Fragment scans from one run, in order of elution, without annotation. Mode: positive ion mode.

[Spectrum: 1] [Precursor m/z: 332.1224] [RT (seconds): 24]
265.0576 [0.39]
228.0751 [0.53]
219.0164 [0.31]
214.0586 [0.50]
205.0536 [1.00]
201.0069 [0.50]
191.0385 [0.40]
184.0488 [0.89]
182.0331 [0.52]
177.0060 [0.26]
170.0328 [0.71]
161.0275 [0.64]
158.9954 [0.35]
155.0272 [0.39]
152.0221 [0.28]
149.0276 [0.37]
146.0213 [0.37]
142.0371 [0.30]
140.0224 [0.55]
128.0213 [0.54]
127.0371 [0.76]
119.0168 [0.76]

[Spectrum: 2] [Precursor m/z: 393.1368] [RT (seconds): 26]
393.1366 [1.00]
347.0941 [0.04]
232.0893 [0.05]
231.0829 [0.74]
191.0380 [0.01]
185.0399 [0.08]
182.0342 [0.02]
170.0320 [0.02]

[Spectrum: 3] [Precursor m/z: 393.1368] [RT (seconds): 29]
393.1365 [0.69]
347.0927 [0.04]
232.0875 [0.09]
231.0825 [1.00]
214.0561 [0.04]
205.0515 [0.02]
201.0077 [0.02]
200.0431 [0.05]
191.0395 [0.06]
185.0409 [0.14]
182.0352 [0.02]
175.0156 [0.02]

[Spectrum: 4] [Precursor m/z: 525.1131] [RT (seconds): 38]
366.1111 [0.08]
365.1048 [0.77]
364.0659 [0.14]
363.0594 [0.99]
347.0933 [0.17]
345.0486 [0.27]
317.0519 [0.08]
279.0388 [0.43]
272.0652 [0.14]
263.0577 [0.08]
261.0273 [0.42]
255.0394 [0.22]
247.0373 [0.08]
237.0277 [1.00]
219.0163 [0.87]
201.0066 [0.57]
200.0430 [0.10]
177.0075 [0.20]
163.0594 [0.09]
158.9957 [0.25]
145.0482 [0.23]
127.0369 [0.08]

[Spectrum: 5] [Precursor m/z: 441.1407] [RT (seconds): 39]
441.1443 [0.39]
439.1801 [0.07]
321.1010 [0.06]
318.0647 [0.07]
286.0935 [0.06]
278.1280 [0.09]
277.1256 [1.00]
277.0003 [0.07]
231.0845 [0.12]
204.0417 [0.31]
200.0441 [0.06]
191.0388 [0.15]
186.0314 [0.11]
182.0336 [0.12]
156.0107 [0.11]
145.0485 [0.11]
143.0302 [0.06]
127.0372 [0.17]
124.0861 [0.25]
109.0253 [0.10]
108.0428 [0.17]
97.0278 [0.09]

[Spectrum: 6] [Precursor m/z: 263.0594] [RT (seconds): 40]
237.0249 [0.11]
219.0170 [0.10]
208.9955 [0.26]
190.9854 [0.22]
182.0322 [0.19]
177.0061 [0.18]
172.9750 [0.19]
168.0167 [0.19]
158.9949 [0.14]
154.0194 [0.32]
154.0012 [0.19]
149.0091 [0.13]
140.0034 [0.82]
130.9996 [0.11]
128.0215 [0.19]
126.0059 [0.30]
117.0023 [0.14]
114.0061 [1.00]
105.0016 [0.38]
100.0085 [0.12]
95.9959 [0.14]
91.0039 [0.10]

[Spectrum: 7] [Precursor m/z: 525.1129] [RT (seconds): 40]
365.1053 [0.62]
364.0620 [0.11]
363.0596 [1.00]
347.0961 [0.15]
345.0482 [0.29]
321.0483 [0.11]
317.0555 [0.10]
303.0401 [0.08]
279.0377 [0.50]
261.0254 [0.49]
255.0371 [0.23]
238.0336 [0.07]
237.0273 [0.91]
219.0165 [0.83]
201.0061 [0.48]
195.0167 [0.09]
177.0067 [0.21]
173.0091 [0.06]
163.0587 [0.07]
158.9950 [0.19]
145.0486 [0.12]
127.0363 [0.11]

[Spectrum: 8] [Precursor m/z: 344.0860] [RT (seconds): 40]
237.0270 [0.06]
219.0160 [0.05]
208.9959 [0.08]
191.0378 [0.05]
190.9854 [0.07]
185.0409 [1.00]
182.0329 [0.47]
177.0213 [0.09]
172.9739 [0.05]
168.0168 [0.29]
163.0068 [0.08]
154.0186 [0.38]
149.0085 [0.11]
145.0144 [0.06]
140.0037 [0.51]
130.9988 [0.09]
128.0218 [0.13]
127.0136 [0.06]
126.0057 [0.12]
117.0009 [0.07]
114.0062 [0.23]
105.0011 [0.06]

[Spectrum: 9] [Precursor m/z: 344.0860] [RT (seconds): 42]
237.0275 [0.07]
219.0170 [0.06]
208.9956 [0.07]
191.0375 [0.04]
190.9848 [0.07]
185.0409 [1.00]
182.0327 [0.46]
177.0216 [0.08]
172.9750 [0.04]
168.0172 [0.32]
163.0069 [0.09]
154.0186 [0.39]
149.0085 [0.12]
145.0146 [0.06]
140.0036 [0.55]
130.9988 [0.08]
128.0214 [0.13]
127.0136 [0.05]
126.0059 [0.12]
117.0012 [0.04]
114.0058 [0.23]
105.0006 [0.07]

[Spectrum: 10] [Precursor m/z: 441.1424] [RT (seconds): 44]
441.1437 [0.32]
439.1758 [0.07]
318.0651 [0.06]
286.0897 [0.05]
278.1280 [0.12]
277.1248 [1.00]
276.9997 [0.06]
272.0641 [0.08]
231.0842 [0.15]
204.0421 [0.19]
200.0416 [0.05]
191.0387 [0.10]
186.0313 [0.09]
182.0330 [0.08]
156.0105 [0.06]
153.0431 [0.04]
145.0459 [0.04]
143.0308 [0.09]
127.0365 [0.11]
124.0862 [0.14]
117.0533 [0.05]
108.0430 [0.15]

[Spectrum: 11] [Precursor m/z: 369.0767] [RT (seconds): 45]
237.0274 [0.13]
225.0340 [0.27]
223.0408 [0.19]
219.0155 [0.13]
207.0237 [1.00]
205.0588 [0.34]
205.0276 [0.72]
203.0488 [0.18]
201.0029 [0.12]
197.0025 [0.12]
183.0221 [0.11]
182.0318 [0.11]
179.0297 [0.12]
178.9941 [0.20]
177.0332 [0.81]
163.0202 [0.13]
154.0193 [0.18]
151.0496 [0.22]
150.9970 [0.47]
149.0021 [0.46]
127.0385 [0.11]
125.0159 [0.16]

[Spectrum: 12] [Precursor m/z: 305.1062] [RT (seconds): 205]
237.0269 [0.13]
219.0163 [0.13]
210.0632 [0.46]
208.9959 [0.19]
196.0479 [0.41]
191.0227 [0.12]
190.9850 [0.21]
182.0324 [0.33]
173.0106 [0.12]
172.9743 [0.15]
168.0343 [0.61]
154.0191 [0.73]
149.0086 [0.12]
142.0372 [0.61]
140.0033 [0.63]
133.0317 [0.19]
130.9994 [0.12]
128.0214 [0.75]
126.0055 [0.20]
119.0163 [0.21]
114.0058 [1.00]
105.0009 [0.33]

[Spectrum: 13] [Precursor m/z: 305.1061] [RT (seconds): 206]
237.0270 [0.13]
219.0163 [0.13]
210.0638 [0.41]
208.9949 [0.21]
196.0477 [0.36]
191.0221 [0.12]
190.9849 [0.20]
182.0328 [0.28]
173.0112 [0.12]
172.9747 [0.15]
168.0340 [0.48]
154.0191 [0.63]
149.0086 [0.10]
142.0371 [0.57]
140.0033 [0.55]
133.0322 [0.18]
128.0217 [0.77]
126.0056 [0.24]
119.0162 [0.23]
114.0059 [1.00]
105.0007 [0.31]
95.9958 [0.12]

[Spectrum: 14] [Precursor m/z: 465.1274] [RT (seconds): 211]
419.1250 [0.05]
391.0954 [0.05]
373.0806 [0.21]
345.0850 [0.13]
345.0534 [0.07]
317.0572 [0.06]
293.0506 [0.08]
275.0436 [0.08]
266.0614 [0.06]
265.0578 [0.83]
248.0489 [0.11]
247.0476 [1.00]
229.0376 [0.42]
213.0717 [0.05]
209.0323 [0.24]
197.0324 [0.04]
191.0214 [0.61]
179.0203 [0.16]
173.0100 [0.47]
161.0114 [0.19]
154.9995 [0.29]
142.9987 [0.08]

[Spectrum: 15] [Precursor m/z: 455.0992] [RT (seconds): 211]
419.1257 [0.04]
391.0901 [0.05]
373.0780 [0.18]
345.0846 [0.10]
317.0533 [0.05]
266.0608 [0.09]
265.0582 [0.76]
265.0245 [0.05]
249.0494 [0.05]
248.0522 [0.07]
247.0477 [1.00]
229.0359 [0.38]
219.0510 [0.05]
209.0318 [0.19]
205.0399 [0.10]
197.0303 [0.04]
192.0258 [0.05]
191.0219 [0.62]
179.0206 [0.15]
173.0104 [0.47]
161.0110 [0.20]
155.0003 [0.23]

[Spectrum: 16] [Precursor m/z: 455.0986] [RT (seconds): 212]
391.0899 [0.10]
373.0768 [0.16]
345.0878 [0.08]
345.0491 [0.08]
317.0587 [0.08]
266.0629 [0.13]
265.0594 [0.95]
248.0509 [0.14]
247.0473 [1.00]
230.0413 [0.05]
229.0372 [0.50]
223.0456 [0.05]
219.0547 [0.05]
213.0738 [0.06]
209.0315 [0.26]
205.0369 [0.08]
191.0207 [0.59]
179.0206 [0.12]
173.0101 [0.62]
161.0116 [0.17]
155.0007 [0.32]
142.9981 [0.13]

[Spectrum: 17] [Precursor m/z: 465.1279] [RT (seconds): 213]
391.0927 [0.06]
374.0854 [0.06]
373.0803 [0.29]
345.0846 [0.12]
345.0476 [0.07]
317.0511 [0.06]
293.0511 [0.08]
275.0428 [0.09]
266.0614 [0.09]
265.0587 [0.72]
248.0542 [0.08]
247.0481 [1.00]
230.0408 [0.07]
229.0372 [0.41]
213.0680 [0.04]
209.0323 [0.21]
191.0211 [0.62]
179.0213 [0.20]
173.0107 [0.54]
161.0101 [0.14]
155.0007 [0.40]
143.0007 [0.11]

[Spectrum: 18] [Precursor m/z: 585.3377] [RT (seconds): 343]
585.3393 [0.25]
372.2255 [0.04]
371.2173 [0.32]
365.1068 [0.06]
325.2211 [0.05]
324.2160 [0.12]
242.1353 [0.05]
217.1264 [0.07]
216.1210 [1.00]
202.1053 [0.10]
184.0690 [0.07]
176.0929 [0.05]
159.0639 [0.17]
123.1154 [0.19]

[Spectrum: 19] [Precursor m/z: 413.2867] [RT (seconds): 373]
413.2860 [1.00]
411.2742 [0.18]

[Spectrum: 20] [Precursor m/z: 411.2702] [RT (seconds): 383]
409.2554 [0.77]
372.3468 [0.75]
354.3354 [1.00]
231.0808 [0.83]

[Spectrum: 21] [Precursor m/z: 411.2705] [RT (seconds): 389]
411.2705 [1.00]
409.2576 [0.18]

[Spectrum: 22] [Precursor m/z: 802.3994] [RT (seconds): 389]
802.3942 [0.06]
766.3762 [0.08]
605.3259 [0.06]
604.3285 [0.12]
586.3145 [0.20]
568.3027 [0.07]
557.3087 [0.37]
556.3025 [0.94]
539.2937 [0.07]
538.2975 [0.17]
411.2712 [0.06]
365.1065 [0.06]
350.1455 [0.08]
338.2750 [0.28]
337.2723 [1.00]
294.0712 [0.11]
220.0328 [0.12]
188.0908 [0.07]
185.0417 [0.06]
152.0692 [0.20]
140.0717 [0.09]
122.0599 [0.09]

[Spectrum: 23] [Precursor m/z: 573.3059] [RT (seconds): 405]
335.0728 [0.05]
317.0635 [0.02]
315.2820 [0.03]
314.2772 [0.19]
313.2729 [1.00]
261.0355 [0.03]
239.2373 [0.03]
173.0210 [0.04]
155.0086 [0.13]
98.9823 [0.02]

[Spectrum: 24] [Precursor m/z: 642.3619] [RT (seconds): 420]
606.3303 [0.08]
589.3307 [0.04]
588.3232 [0.05]
559.3279 [0.10]
558.3161 [0.40]
541.3101 [0.07]
540.3077 [0.13]
341.2876 [0.04]
340.2935 [0.23]
339.2895 [1.00]
294.0709 [0.06]
220.0366 [0.06]
206.1021 [0.10]
189.0948 [0.05]
188.0909 [0.39]
152.0713 [0.07]
140.0694 [0.07]
122.0567 [0.06]
106.0646 [0.05]

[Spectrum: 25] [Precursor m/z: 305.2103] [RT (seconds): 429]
264.2047 [0.17]
263.1996 [1.00]
236.1689 [0.08]
235.1693 [0.61]
232.1824 [0.18]
219.1752 [0.30]
218.1597 [0.09]
217.1587 [0.87]
203.1439 [0.10]
203.1064 [0.05]
201.1248 [0.07]
179.1047 [0.21]
175.1098 [0.05]
161.0944 [0.17]

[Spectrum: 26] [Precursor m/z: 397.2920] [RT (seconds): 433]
397.2915 [1.00]
395.2773 [0.57]
355.2154 [0.06]
337.2053 [0.15]
331.2181 [0.07]
319.1938 [0.08]
124.9977 [0.05]

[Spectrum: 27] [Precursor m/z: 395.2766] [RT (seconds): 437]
395.2762 [1.00]
393.2625 [0.02]
355.2176 [0.01]
337.2047 [0.03]
319.1907 [0.01]

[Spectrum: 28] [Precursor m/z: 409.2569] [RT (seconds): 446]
409.2555 [1.00]
313.2699 [0.07]
184.0729 [0.05]
175.1548 [0.05]

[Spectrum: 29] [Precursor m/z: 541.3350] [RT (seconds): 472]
541.3347 [1.00]
539.3107 [0.04]
479.3139 [0.02]
380.2822 [0.05]
379.2817 [0.13]
337.2039 [0.03]
185.0422 [0.15]
140.0682 [0.02]

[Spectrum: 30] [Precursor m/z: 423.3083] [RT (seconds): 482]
423.3076 [1.00]
365.1904 [0.03]
281.1343 [0.03]
185.0783 [0.02]
129.0154 [0.02]
109.1005 [0.02]

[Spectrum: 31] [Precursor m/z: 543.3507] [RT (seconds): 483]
543.3499 [1.00]
541.3411 [0.04]
382.3025 [0.03]
381.2975 [0.13]
337.2006 [0.02]
185.0409 [0.12]
140.0667 [0.05]

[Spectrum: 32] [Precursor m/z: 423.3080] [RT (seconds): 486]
423.3071 [1.00]
421.2925 [0.03]
387.3098 [0.04]
365.1014 [0.04]
314.2759 [0.16]
313.2729 [0.52]
239.2382 [0.07]
109.0988 [0.03]

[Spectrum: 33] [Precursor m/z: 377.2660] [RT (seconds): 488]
377.2652 [1.00]
355.2139 [0.05]
339.2123 [0.02]
338.2084 [0.12]
337.2041 [0.27]
320.1968 [0.03]
319.1924 [0.07]
167.0243 [0.02]
149.0106 [0.12]
133.0990 [0.03]
130.9984 [0.06]
93.0684 [0.02]

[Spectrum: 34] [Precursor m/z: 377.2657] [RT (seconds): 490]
377.2682 [1.00]
338.2064 [0.11]
337.2038 [0.21]
320.1931 [0.06]
130.9997 [0.05]
95.0832 [0.07]

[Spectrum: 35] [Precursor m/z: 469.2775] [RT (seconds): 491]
469.2782 [1.00]
314.2741 [0.09]
313.2707 [0.26]
81.0685 [0.04]

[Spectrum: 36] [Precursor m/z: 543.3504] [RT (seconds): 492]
543.3500 [1.00]
497.2945 [0.01]
382.3016 [0.02]
381.2994 [0.11]
381.2604 [0.01]
185.0420 [0.12]

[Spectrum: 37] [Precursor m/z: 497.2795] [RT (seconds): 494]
497.2794 [1.00]
495.2890 [0.04]
442.2058 [0.04]
441.2148 [0.21]
140.0684 [0.04]

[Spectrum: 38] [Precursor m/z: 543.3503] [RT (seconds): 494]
543.3508 [1.00]
382.2908 [0.02]
381.3000 [0.12]
185.0415 [0.12]

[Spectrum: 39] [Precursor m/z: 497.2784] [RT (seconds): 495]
497.2792 [1.00]
495.2936 [0.06]
442.2234 [0.09]
441.2149 [0.29]

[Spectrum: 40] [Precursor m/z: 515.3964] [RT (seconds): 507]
405.2545 [0.06]
388.2446 [0.04]
387.2430 [0.30]
351.2609 [0.13]
350.7594 [0.48]
350.2574 [1.00]
332.2174 [0.09]
331.2165 [0.38]
314.2068 [0.05]
313.2764 [0.04]
313.2041 [0.26]
295.1921 [0.09]
240.1485 [0.10]
231.1423 [0.45]
223.0482 [0.26]
185.0436 [0.04]
167.0211 [0.05]
149.0097 [0.13]
131.0008 [0.10]
121.0307 [0.04]
112.0265 [0.21]
109.0980 [0.04]

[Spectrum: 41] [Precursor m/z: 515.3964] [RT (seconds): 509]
405.2561 [0.12]
388.2440 [0.08]
387.2402 [0.49]
353.2731 [0.08]
351.2623 [0.12]
350.7596 [0.41]
350.2556 [1.00]
332.2163 [0.09]
331.2159 [0.51]
313.2715 [0.13]
313.2030 [0.23]
295.1952 [0.10]
240.1466 [0.16]
239.2341 [0.05]
231.1419 [0.63]
223.0471 [0.29]
185.0415 [0.17]
167.0191 [0.06]
149.0094 [0.11]
131.0013 [0.05]
121.0338 [0.09]
112.0270 [0.21]

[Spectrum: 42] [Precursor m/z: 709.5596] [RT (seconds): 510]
381.2854 [0.02]
380.2853 [0.18]
379.2816 [0.74]
363.2646 [0.03]
355.2724 [0.03]
354.2693 [0.20]
353.2658 [1.00]

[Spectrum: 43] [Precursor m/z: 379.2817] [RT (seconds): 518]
379.2815 [1.00]
357.2310 [0.06]
340.2231 [0.13]
339.2208 [0.20]
321.2125 [0.06]
149.0069 [0.04]
131.0018 [0.08]
95.0853 [0.05]

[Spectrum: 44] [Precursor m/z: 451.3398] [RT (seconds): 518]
451.3390 [1.00]
449.3025 [0.05]
341.3078 [0.05]

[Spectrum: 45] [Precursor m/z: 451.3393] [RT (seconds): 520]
451.3379 [1.00]
449.2967 [0.16]
342.3038 [0.05]
341.3057 [0.26]

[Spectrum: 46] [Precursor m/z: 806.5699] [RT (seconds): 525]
806.5690 [0.96]
749.5052 [0.04]
748.4930 [0.25]
747.4924 [0.56]
627.5368 [0.03]
625.5085 [0.08]
624.5061 [0.26]
623.5017 [0.66]
605.5517 [0.04]
603.5342 [0.05]
602.5230 [0.10]
601.5200 [0.31]
504.3420 [0.04]
467.2542 [0.04]
456.3405 [0.05]
455.3345 [0.30]
449.3087 [0.07]
184.0713 [0.11]
164.9934 [0.05]
146.9807 [1.00]
86.0961 [0.05]

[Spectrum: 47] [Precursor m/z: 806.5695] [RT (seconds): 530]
806.5689 [0.96]
749.4938 [0.09]
748.4956 [0.28]
747.4953 [0.66]
745.4854 [0.04]
627.5287 [0.04]
625.5103 [0.05]
624.5027 [0.31]
623.5049 [0.59]
603.5315 [0.04]
602.5227 [0.10]
601.5201 [0.39]
526.3248 [0.03]
504.3436 [0.08]
497.3102 [0.12]
467.2531 [0.07]
184.0723 [0.14]
164.9913 [0.05]
147.9838 [0.04]
146.9802 [1.00]
109.0991 [0.03]
86.0960 [0.07]

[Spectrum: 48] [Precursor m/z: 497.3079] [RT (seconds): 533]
497.3081 [1.00]
495.3292 [0.05]
314.2859 [0.03]
313.2724 [0.16]
186.0447 [0.05]
185.0402 [0.20]

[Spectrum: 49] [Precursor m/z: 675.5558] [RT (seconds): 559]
675.5534 [1.00]
673.5712 [0.07]
577.5194 [0.08]
576.5090 [0.28]
575.5056 [0.64]
565.5179 [0.07]
537.4839 [0.10]
433.3281 [0.05]
411.3470 [0.08]
405.2966 [0.07]
397.3315 [0.11]
383.3213 [0.09]
313.2700 [0.06]
155.0096 [0.06]
95.0855 [0.06]

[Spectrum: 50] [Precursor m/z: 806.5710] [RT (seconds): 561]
806.5676 [0.97]
804.5445 [0.05]
751.5327 [0.05]
749.4954 [0.04]
748.4962 [0.26]
747.4948 [0.55]
625.5038 [0.07]
624.5062 [0.27]
623.5010 [0.62]
621.4827 [0.05]
603.5340 [0.06]
602.5238 [0.08]
601.5132 [0.26]
504.3483 [0.04]
502.3307 [0.06]
467.2479 [0.05]
184.0724 [0.19]
164.9918 [0.07]
147.9858 [0.04]
146.9808 [1.00]
95.0834 [0.05]
86.0934 [0.07]

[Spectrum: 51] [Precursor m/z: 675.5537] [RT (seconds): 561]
675.5558 [1.00]
673.5832 [0.06]
587.5015 [0.04]
576.5026 [0.16]
575.5028 [0.45]
565.5134 [0.06]
419.3074 [0.05]
411.3405 [0.06]
405.3021 [0.05]
397.3286 [0.10]
369.3009 [0.04]
313.2680 [0.04]
263.2406 [0.04]
245.2238 [0.04]
239.2341 [0.05]

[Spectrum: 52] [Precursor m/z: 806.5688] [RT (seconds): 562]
806.5677 [1.00]
804.5541 [0.06]
751.5313 [0.05]
749.4955 [0.05]
748.4902 [0.24]
747.5822 [0.03]
747.4937 [0.60]
746.4832 [0.04]
627.5309 [0.04]
625.5188 [0.05]
624.5063 [0.33]
623.5014 [0.71]
602.5258 [0.11]
601.5185 [0.33]
599.5172 [0.04]
467.2511 [0.04]
465.2368 [0.03]
184.0715 [0.17]
164.9912 [0.05]
146.9807 [0.87]

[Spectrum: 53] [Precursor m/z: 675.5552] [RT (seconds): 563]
675.5541 [1.00]
577.5205 [0.08]
576.5092 [0.17]
575.5032 [0.59]
565.5223 [0.08]
537.4894 [0.06]
419.3169 [0.06]
397.3359 [0.08]
314.2750 [0.05]
313.2786 [0.08]
263.2409 [0.05]
239.2343 [0.06]
95.0843 [0.06]

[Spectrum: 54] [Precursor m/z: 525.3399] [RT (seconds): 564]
525.3399 [1.00]
523.6141 [0.02]
523.3377 [0.03]
522.6008 [0.02]
341.3062 [0.09]
185.0412 [0.11]
184.0720 [0.02]

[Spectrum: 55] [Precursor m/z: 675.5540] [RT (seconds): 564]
675.5542 [1.00]
673.5861 [0.06]
577.5154 [0.11]
576.5052 [0.28]
575.5045 [0.60]
566.5236 [0.06]
565.5200 [0.07]
419.3248 [0.08]
411.3494 [0.07]
397.3318 [0.12]
383.3148 [0.06]
263.2372 [0.09]
245.2213 [0.06]
239.2364 [0.07]

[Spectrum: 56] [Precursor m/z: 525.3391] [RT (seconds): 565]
525.3416 [1.00]
523.6021 [0.02]
522.6048 [0.03]
342.3069 [0.03]
341.3055 [0.08]
185.0421 [0.12]

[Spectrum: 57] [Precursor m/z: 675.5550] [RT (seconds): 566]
675.5565 [1.00]
673.5015 [0.07]
673.4479 [0.05]
577.5112 [0.11]
576.5115 [0.17]
575.5029 [0.45]
565.5191 [0.07]
405.2987 [0.06]
397.3344 [0.10]
313.2742 [0.06]
239.2387 [0.05]
155.0128 [0.06]
133.0856 [0.06]
109.1008 [0.05]

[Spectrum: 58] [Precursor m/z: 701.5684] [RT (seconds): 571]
701.5704 [1.00]
699.9847 [0.17]
699.4732 [0.25]
605.5447 [0.05]
603.5377 [0.13]
602.5186 [0.22]
601.5203 [0.46]
600.5056 [0.17]
437.3563 [0.05]
419.3155 [0.05]
397.3320 [0.09]
341.3039 [0.06]
337.2658 [0.05]
263.2381 [0.09]

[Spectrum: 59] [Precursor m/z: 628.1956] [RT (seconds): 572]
429.0946 [0.09]
373.0930 [0.07]
372.1001 [0.11]
371.1016 [0.19]
360.0277 [0.09]
359.0281 [0.28]
357.0693 [0.15]
356.0703 [0.35]
355.0700 [1.00]
301.0575 [0.10]
300.0617 [0.15]
299.0599 [0.55]
297.0822 [0.07]
286.0097 [0.13]
285.0083 [0.37]
281.0497 [0.14]
266.9990 [0.09]
225.0445 [0.24]
224.0650 [0.11]
223.0635 [0.49]
167.0554 [0.07]
149.0434 [0.07]

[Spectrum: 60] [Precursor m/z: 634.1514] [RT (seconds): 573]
634.1499 [1.00]
373.1084 [0.08]
362.0304 [0.09]
358.0693 [0.14]
357.0730 [0.13]
356.0691 [0.10]
355.0758 [0.05]
300.0590 [0.07]
287.0049 [0.05]
226.0655 [0.05]
225.0560 [0.07]
223.0622 [0.08]

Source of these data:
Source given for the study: food metagenome
Acquired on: maXis
Preparation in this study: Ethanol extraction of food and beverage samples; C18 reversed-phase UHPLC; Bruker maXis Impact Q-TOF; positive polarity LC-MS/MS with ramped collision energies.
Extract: ethanol
Material: food and beverage
Method: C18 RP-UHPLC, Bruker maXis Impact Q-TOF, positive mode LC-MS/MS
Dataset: Global Foodomics dataset 3500
